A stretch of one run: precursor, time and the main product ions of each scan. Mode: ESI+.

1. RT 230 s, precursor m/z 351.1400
mz,intensity
145.030,86
177.054,100
178.056,19
201.052,22
263.123,32
281.134,84
282.143,22
304.170,16
309.127,22
315.151,25
323.089,25
333.164,76
335.176,30
337.193,16

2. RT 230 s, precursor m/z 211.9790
mz,intensity
90.904,16
127.041,24
131.930,94
151.008,24
155.084,15
169.078,16
171.027,16
172.058,16
179.004,72
185.076,19
193.076,18
196.015,17
196.129,34
197.014,100

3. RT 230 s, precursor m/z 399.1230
mz,intensity
227.037,19
230.062,21
239.135,16
255.064,46
269.158,19
287.170,100
293.078,20
295.091,14
300.029,14
319.095,15
339.035,31
361.163,17
367.160,28
381.130,30

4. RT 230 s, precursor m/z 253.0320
mz,intensity
132.977,25
185.076,67
211.013,49
221.061,100
222.058,36
225.128,33
228.097,27
234.065,44
234.087,32
236.027,26
238.065,47
239.087,29
240.064,28
253.034,38

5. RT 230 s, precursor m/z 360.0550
mz,intensity
151.039,36
237.110,41
241.033,42
256.099,57
277.094,41
277.990,47
279.070,33
279.111,41
317.024,31
319.104,100
320.100,45
321.130,49
342.062,34
342.135,72

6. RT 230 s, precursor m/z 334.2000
mz,intensity
133.068,28
136.063,25
151.071,27
177.092,32
234.149,100
238.078,28
293.029,66
293.084,84
293.134,44
305.081,25
309.121,34
317.172,27
319.149,23
320.214,32

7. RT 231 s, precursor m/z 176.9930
mz,intensity
89.039,25
96.963,33
98.962,14
117.034,87
119.049,16
133.065,12
137.987,26
139.989,10
145.030,100
146.030,18
147.045,43
149.059,29
151.022,17
161.062,17

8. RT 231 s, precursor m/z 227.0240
mz,intensity
79.056,53
125.095,100
153.973,60
167.056,64
176.016,64
186.043,95
186.075,81
187.090,80
190.018,71
191.067,79
197.072,66
198.094,70
199.093,73
213.055,83

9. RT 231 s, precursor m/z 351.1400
mz,intensity
191.071,25
261.095,27
263.126,48
281.132,100
289.083,38
307.153,19
309.127,34
315.152,37
321.111,39
323.092,36
333.165,75
334.171,25
335.175,33
337.192,24

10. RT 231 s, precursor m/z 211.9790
mz,intensity
119.052,48
131.931,89
152.105,70
153.053,100
169.076,55
170.041,41
171.067,58
171.118,55
175.008,44
183.076,43
184.048,50
196.131,50
197.008,49
197.053,67

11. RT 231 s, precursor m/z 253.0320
mz,intensity
135.073,59
175.998,49
184.105,53
206.054,67
211.057,64
211.088,71
212.034,70
212.994,63
213.065,92
221.076,100
237.035,64
237.136,89
238.140,51
238.176,58

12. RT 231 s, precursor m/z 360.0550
mz,intensity
175.084,36
177.091,38
184.129,45
202.120,38
249.113,53
256.098,100
278.052,58
285.115,50
288.967,52
298.106,35
319.108,82
321.125,64
342.150,36
344.073,37

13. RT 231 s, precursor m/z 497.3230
mz,intensity
123.120,12
182.114,12
184.077,25
198.149,10
253.056,11
346.107,11
351.170,11
365.136,11
414.165,14
417.255,12
441.026,23
478.279,13
482.270,10
497.319,100

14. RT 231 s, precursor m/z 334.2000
mz,intensity
178.020,28
181.050,38
195.055,30
253.052,97
254.059,37
293.090,59
293.128,58
295.080,100
295.107,29
305.077,38
309.102,39
318.241,33
320.060,30
320.224,30

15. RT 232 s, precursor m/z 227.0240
mz,intensity
125.092,58
131.072,67
148.992,47
157.070,71
167.057,45
171.099,49
172.031,50
186.056,85
187.013,100
187.090,55
188.071,33
190.041,38
198.063,42
202.063,35

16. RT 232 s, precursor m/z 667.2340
mz,intensity
151.036,9
177.054,13
191.076,10
298.126,9
329.087,26
361.089,100
362.091,15
403.098,25
421.106,63
421.134,9
422.112,18
458.105,9
608.152,16
650.296,12

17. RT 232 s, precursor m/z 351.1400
mz,intensity
270.074,45
281.135,86
307.096,63
309.128,57
311.096,40
314.064,44
319.051,53
321.103,61
323.090,48
325.105,42
333.173,76
335.091,63
335.180,100
335.226,75

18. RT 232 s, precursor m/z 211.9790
mz,intensity
90.901,98
117.064,53
121.032,32
128.949,32
131.924,100
131.938,33
133.930,41
145.065,41
170.058,30
184.080,30
185.073,33
186.092,30
197.011,75
198.062,31

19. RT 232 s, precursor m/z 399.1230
mz,intensity
221.044,27
239.039,58
257.048,100
288.124,27
295.098,83
313.106,80
315.115,35
316.064,100
316.082,27
340.183,27
347.136,35
362.117,27
365.138,68
383.152,88

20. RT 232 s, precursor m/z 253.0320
mz,intensity
147.045,58
169.103,69
185.072,99
197.931,96
208.085,58
211.066,98
211.088,100
213.018,69
221.065,57
228.076,78
229.099,59
234.014,56
235.086,57
236.034,78

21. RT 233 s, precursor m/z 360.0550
mz,intensity
111.046,57
119.047,64
151.075,83
163.991,61
184.998,58
191.987,61
277.048,79
277.061,85
302.103,64
317.159,67
319.092,100
321.102,69
321.153,73
343.082,72

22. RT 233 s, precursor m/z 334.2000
mz,intensity
183.054,26
184.050,32
253.050,100
274.067,27
277.085,52
291.115,28
293.084,51
293.114,34
295.053,37
295.075,26
295.091,39
295.109,50
317.163,29
319.109,30

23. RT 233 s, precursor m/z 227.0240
mz,intensity
129.068,34
131.073,45
171.123,29
184.077,44
185.138,31
187.007,100
187.039,24
188.012,59
188.051,38
189.052,29
190.039,44
209.075,57
210.056,24
213.056,32

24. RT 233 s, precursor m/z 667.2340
mz,intensity
217.049,3
287.072,3
361.090,9
403.099,100
404.101,17
405.102,4
421.110,74
422.116,13
425.122,3

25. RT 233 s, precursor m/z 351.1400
mz,intensity
145.027,17
177.056,16
225.105,18
269.097,53
270.097,11
281.132,18
309.058,9
309.127,12
315.160,10
317.164,18
323.094,13
333.164,28
335.179,100
336.186,24

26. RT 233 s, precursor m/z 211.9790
mz,intensity
90.905,25
96.963,39
131.929,100
133.933,30
143.848,33
145.065,23
155.039,23
168.051,23
169.079,23
171.047,23
171.060,30
179.002,31
196.132,43
197.010,29

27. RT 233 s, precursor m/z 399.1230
mz,intensity
200.042,27
239.026,28
239.038,96
257.046,93
293.089,36
295.099,100
313.110,62
315.102,24
353.188,30
362.060,66
365.136,81
383.145,78
384.154,26
399.126,26

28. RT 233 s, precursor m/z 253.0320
mz,intensity
167.035,86
172.128,85
193.053,65
193.107,71
210.064,71
211.082,100
215.022,89
221.057,66
235.092,83
236.032,96
236.107,71
237.023,67
237.111,77
238.065,88

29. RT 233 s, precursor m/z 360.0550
mz,intensity
151.077,55
177.061,54
269.100,39
281.055,100
297.153,41
298.105,37
319.091,34
320.119,45
321.121,64
323.050,88
323.096,40
342.172,44
344.184,34
345.151,38

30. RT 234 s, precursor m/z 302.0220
mz,intensity
214.051,30
241.038,39
242.044,95
243.052,23
257.133,17
258.039,16
259.047,88
259.059,28
272.053,16
273.062,43
274.071,100
275.075,15
284.048,23
287.047,15

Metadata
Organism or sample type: Lecanicillium psalliotae
Acquired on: Xevo TQ MS
Strain: H35
Medium: oats
Title: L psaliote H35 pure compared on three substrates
